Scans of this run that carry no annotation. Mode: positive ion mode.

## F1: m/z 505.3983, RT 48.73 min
266.3135; 7
333.3698; 4
351.3890; 5
393.4363; 4
417.3994; 5
431.4691; 5
433.4511; 12
443.5240; 8
445.4820; 17
446.5154; 5
447.4578; 11
448.4650; 6
449.4216; 24
469.7440; 5
470.4130; 5
486.5431; 14
487.5075; 100
488.4124; 25
496.8119; 14
497.4407; 4

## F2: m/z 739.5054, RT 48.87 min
154.9178; 22
184.0469; 15
187.0549; 4
205.1143; 7
211.0018; 16
247.2748; 16
265.2208; 63
285.2306; 12
303.3247; 43
321.2719; 25
339.3519; 9
401.3148; 34
419.2612; 18
452.4614; 5
457.3000; 27
475.4209; 35
483.5694; 4
526.4515; 8
529.5717; 7
598.6812; 8
603.6013; 100
623.3856; 5
679.4872; 87
680.4570; 25
681.6006; 14
683.6063; 7
720.8586; 6
721.6969; 21
722.6252; 10

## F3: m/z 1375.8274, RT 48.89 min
483.3877; 26
522.5231; 32
528.3088; 28
549.4434; 26
594.6551; 38
686.9952; 20
780.6581; 33
815.7267; 26
824.7985; 29
827.6935; 57
843.4502; 37
858.2103; 11
861.7231; 42
863.4448; 14
884.6508; 45
975.5486; 51
1022.0000; 49
1045.9641; 38
1061.0496; 27
1067.8799; 39
1077.8225; 12
1096.6443; 19
1161.6755; 18
1216.0771; 52
1273.7567; 34
1294.0583; 52
1300.0876; 63
1316.5590; 21
1331.9763; 33
1344.0148; 27
1347.5560; 27
1357.7579; 100

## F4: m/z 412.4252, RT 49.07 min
156.0877; 6
217.0064; 11
217.9893; 9
273.1381; 6
282.2961; 6
300.3472; 25
301.2306; 23
338.3335; 20
351.4349; 4
352.3449; 19
354.3055; 6
356.4191; 5
366.1493; 7
370.4211; 5
376.2363; 7
384.3777; 10
394.3770; 100
395.2966; 39
412.4269; 17

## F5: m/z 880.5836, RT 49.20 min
183.9708; 75
286.9331; 100
569.2753; 4
625.2055; 10
820.6494; 5
862.6890; 10
863.5837; 7

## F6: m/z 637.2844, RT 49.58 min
99.0261; 4
147.1170; 4
337.0252; 3
369.1657; 2
393.0900; 6
449.1314; 25
469.1180; 2
525.1802; 14
581.2430; 31
637.2878; 100

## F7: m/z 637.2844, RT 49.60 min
449.1843; 19
525.3329; 6
579.6379; 14
581.3328; 100
619.6722; 11

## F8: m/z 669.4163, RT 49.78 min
250.2532; 21
251.0799; 6
251.1019; 6
251.2566; 12
257.2129; 8
264.2713; 10
329.9579; 7
499.2399; 78
500.2451; 10
541.6866; 8
555.3035; 71
611.3688; 22
632.7180; 7
669.4073; 100

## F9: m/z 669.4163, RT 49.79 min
250.2755; 9
251.2842; 4
489.5271; 18
506.6695; 8
507.5640; 11
581.5445; 4
593.5773; 7
609.6319; 9
611.4857; 100
613.4511; 5
633.6492; 9
650.7878; 12
651.6954; 36
652.6321; 5

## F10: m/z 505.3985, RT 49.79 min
109.1011; 92
173.9897; 73
233.9217; 67
239.1117; 67
244.9414; 52
247.8747; 68
332.8189; 72
433.3683; 100
465.7328; 61
500.5125; 57

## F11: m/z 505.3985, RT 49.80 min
213.1590; 4
231.2665; 4
387.3940; 4
405.4706; 4
433.4776; 22
443.4318; 5
445.4805; 11
449.5276; 5
469.4420; 7
487.5231; 100
488.5317; 26
496.9319; 19

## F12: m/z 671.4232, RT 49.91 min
241.1792; 6
250.0854; 6
295.2661; 6
337.3094; 5
346.2237; 5
367.3278; 7
415.2350; 8
478.8069; 6
483.4673; 9
490.5731; 12
499.5984; 6
507.3963; 8
529.3931; 5
539.5419; 6
546.4429; 6
547.3434; 8
555.4833; 10
559.4893; 12
569.6159; 6
577.5285; 6
583.3914; 12
598.6202; 6
610.4016; 8
611.4373; 36
612.3520; 78
613.3859; 100
614.6661; 42
615.5216; 25
618.0483; 5
624.5826; 7
626.6212; 9
643.5960; 5
652.5760; 30
653.6759; 98
654.4433; 14
662.6385; 5

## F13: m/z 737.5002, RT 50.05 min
183.9926; 100
184.9942; 9
639.5750; 35
679.5167; 30
719.6036; 5

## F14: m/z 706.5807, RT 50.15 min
184.0735; 100
185.0771; 28
186.0779; 21

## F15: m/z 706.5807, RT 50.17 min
184.0047; 100
184.9910; 29
185.9793; 19
687.6240; 8
688.6153; 9

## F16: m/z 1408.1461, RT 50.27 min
703.7253; 83
704.6619; 100
705.6316; 23
718.6855; 4
886.7561; 52
887.7040; 69
888.6608; 20

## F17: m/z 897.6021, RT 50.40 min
205.1665; 6
283.1013; 5
449.4271; 5
597.5009; 4
703.7495; 100
712.8282; 16
730.0199; 6
753.6650; 5
756.7502; 5
811.7222; 7
819.4931; 6
837.5878; 8
838.6744; 5
840.0204; 9
853.1019; 7
860.2963; 4
861.8778; 8
879.8109; 16
880.6381; 6

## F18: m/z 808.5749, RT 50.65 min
183.9982; 100
184.9589; 20
186.0159; 7
726.6319; 21
749.6830; 7
790.6954; 5

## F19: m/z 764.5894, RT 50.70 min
184.0389; 7
578.5987; 5
579.5707; 23
623.5498; 12
706.5861; 100

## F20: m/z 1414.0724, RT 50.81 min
706.7928; 100
707.6358; 100
708.5658; 23
720.6834; 13
721.6742; 16
889.6865; 5
890.7129; 7

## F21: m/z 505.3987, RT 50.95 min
248.2866; 9
249.2790; 4
262.2422; 7
263.2478; 4
266.2949; 5
267.2378; 4
270.3007; 13
341.3874; 4
417.3978; 5
431.5162; 4
432.4996; 22
445.3606; 7
446.4965; 4
447.4524; 7
448.5250; 7
449.4972; 7
459.4664; 5
460.6794; 7
463.4490; 7
486.5706; 16
487.4784; 100
488.5049; 98
496.9113; 20

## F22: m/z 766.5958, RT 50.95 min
146.9819; 45
184.0734; 100
185.0771; 10
561.4868; 21
583.4703; 43
625.5150; 7
668.4606; 12
707.4609; 10

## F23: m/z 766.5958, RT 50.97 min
184.0228; 10
583.6196; 19
625.6167; 40
668.6113; 8
707.5965; 100
708.6469; 60

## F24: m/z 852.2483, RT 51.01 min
281.0693; 12
282.0046; 5
283.0127; 6
341.1209; 7
342.1866; 6
355.0796; 59
356.0534; 28
357.0664; 34
371.1188; 14
372.1425; 8
373.1144; 12
429.1143; 10
430.1811; 7
431.1050; 13
445.2360; 11
446.2710; 8
447.1036; 10
503.1858; 8
504.2453; 8
505.2391; 15
521.1737; 5
578.1381; 6
579.2343; 10
651.6472; 5
652.7035; 16
653.6945; 37
793.7340; 7
815.6740; 7
817.1562; 100

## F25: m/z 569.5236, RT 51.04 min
100.9586; 81
124.1529; 82
154.1823; 81
174.8685; 89
253.9601; 80
273.2508; 83
466.7727; 100

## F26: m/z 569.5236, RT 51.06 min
270.9441; 5
299.3225; 6
313.2350; 4
367.3036; 6
441.5239; 7
449.3356; 5
453.4278; 4
476.5572; 4
478.8236; 8
479.6594; 5
482.3356; 7
483.3723; 7
493.4084; 6
495.1151; 5
497.7409; 5
507.9679; 6
509.4177; 11
510.5054; 4
511.5004; 23
512.5684; 6
513.4489; 18
527.4882; 4
533.4379; 14
534.4622; 6
536.7687; 5
550.6579; 33
551.5449; 100
552.4963; 48

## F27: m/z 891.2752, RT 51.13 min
183.9810; 11
325.2431; 9
342.2665; 7
363.2506; 7
477.9005; 9
503.4002; 6
548.1640; 6
564.5305; 13
607.4276; 7
627.6064; 8
630.7045; 8
631.6608; 12
659.5556; 8
663.6804; 5
679.6448; 7
707.0392; 12
707.6860; 36
708.6606; 12
724.8115; 11
728.5571; 100
729.4609; 39
803.0506; 9
803.6749; 17
804.6447; 13
805.6965; 11
809.4658; 7
830.8066; 15
831.5474; 17
832.7914; 10
833.5321; 14
844.7805; 6
855.0725; 8
861.1595; 8
872.7837; 43
873.6299; 69
874.5938; 7

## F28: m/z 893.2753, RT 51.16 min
286.9627; 18
447.4666; 16
533.4352; 23
583.7023; 16
603.5330; 19
610.6304; 15
611.6951; 25
670.7316; 22
676.5126; 21
691.7968; 18
706.6342; 23
707.7594; 30
708.7842; 26
727.8754; 18
728.7402; 36
729.6283; 84
772.6356; 41
775.7482; 27
778.5587; 14
780.4933; 20
781.8905; 16
791.5416; 64
793.7545; 21
803.1744; 48
810.7689; 34
811.8603; 27
815.0474; 14
830.6458; 28
831.7508; 35
832.9180; 42
833.7081; 72
835.1763; 84
855.3381; 17
859.8451; 15
874.9174; 66
875.7534; 100

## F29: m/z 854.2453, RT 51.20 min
107.8904; 6
146.9819; 28
172.0377; 7
184.0733; 100
255.1918; 7
258.0144; 8
357.0655; 13
421.0923; 7
438.3414; 7
556.8660; 7
649.5195; 11
671.5016; 58
688.8824; 7
767.4523; 20

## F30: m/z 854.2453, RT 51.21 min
184.1125; 5
281.0930; 5
282.0828; 6
283.1148; 8
299.1981; 5
343.1042; 5
355.0989; 20
356.1586; 26
357.0800; 38
358.1215; 16
359.0424; 19
371.1025; 6
372.1909; 8
373.1754; 10
374.0352; 4
375.1050; 6
430.2194; 7
431.2430; 10
432.1015; 6
446.9792; 15
448.0842; 6
449.2738; 5
504.2938; 5
505.2010; 18
506.2237; 8
507.1879; 12
579.2569; 5
581.2906; 10
655.7728; 13
671.6533; 21
767.5258; 13
795.5012; 100
818.0516; 16
819.2731; 90
835.6653; 9
836.7925; 9

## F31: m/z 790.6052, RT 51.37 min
183.9894; 17
603.6094; 6
604.6391; 9
605.5907; 54
649.5834; 13
692.5517; 6
731.7332; 5
732.5912; 100
772.6068; 8

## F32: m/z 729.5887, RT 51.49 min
184.0350; 100
185.0176; 10
671.5497; 8
712.7397; 12

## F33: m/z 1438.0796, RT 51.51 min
706.6011; 88
720.5980; 13
732.6031; 100
746.6212; 14
889.6119; 5
915.6111; 6
1379.0287; 6

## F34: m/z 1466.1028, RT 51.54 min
732.6764; 61
733.6490; 100
734.6207; 54
746.6306; 8
747.6607; 14
748.6500; 7
916.6985; 6
917.7317; 4
1407.0927; 6

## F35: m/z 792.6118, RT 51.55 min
183.9794; 11
607.6467; 5
609.6050; 7
651.6165; 14
733.5940; 36
734.6858; 100
774.7219; 5

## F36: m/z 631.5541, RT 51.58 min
130.9654; 8
145.0259; 13
147.0355; 7
159.0494; 7
161.0592; 10
163.0678; 20
164.0695; 11
173.0547; 10
175.1065; 13
176.0849; 7
177.0690; 7
187.0907; 10
189.1900; 12
190.0917; 7
201.0870; 11
202.1240; 8
203.1527; 10
215.1199; 8
216.0954; 7
267.2488; 19
268.2273; 18
271.2140; 16
272.2161; 19
289.2540; 25
290.2323; 28
327.2885; 9
328.2915; 10
341.3174; 11
342.3095; 13
345.3037; 70
346.3001; 100
347.3059; 15
538.5856; 8
556.6133; 25
557.6736; 7
574.5742; 10

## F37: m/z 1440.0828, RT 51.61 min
706.6743; 84
707.6633; 95
708.6511; 19
720.6821; 12
721.6986; 14
732.7307; 92
733.6945; 100
734.6693; 22
746.7220; 13
747.6975; 15
889.6967; 5
890.7034; 7
915.7583; 4
916.7535; 6
1380.1278; 9

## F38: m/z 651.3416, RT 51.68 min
277.1960; 14
295.2374; 100
321.9753; 53
341.2938; 4
632.8878; 6
633.7010; 23
634.3526; 81

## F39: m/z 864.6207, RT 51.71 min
540.6583; 13
653.6274; 22
679.6651; 20
733.7353; 5
806.6013; 100
846.7860; 11

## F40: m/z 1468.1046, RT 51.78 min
124.9998; 6
184.0733; 100
185.0770; 22
186.0778; 11

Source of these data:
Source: Homo sapiens
Instrument: LTQ Orbitrap Velos
Study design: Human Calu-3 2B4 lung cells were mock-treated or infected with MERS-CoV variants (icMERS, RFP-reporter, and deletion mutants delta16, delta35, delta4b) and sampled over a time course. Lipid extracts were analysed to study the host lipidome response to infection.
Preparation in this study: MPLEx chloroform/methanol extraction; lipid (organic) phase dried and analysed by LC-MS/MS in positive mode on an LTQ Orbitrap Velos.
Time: 12 hours
Method: lipidomics, positive mode
Material: Calu-3 2B4 cells
Treatment: MERS-CoV delta4b mutant infection
Project: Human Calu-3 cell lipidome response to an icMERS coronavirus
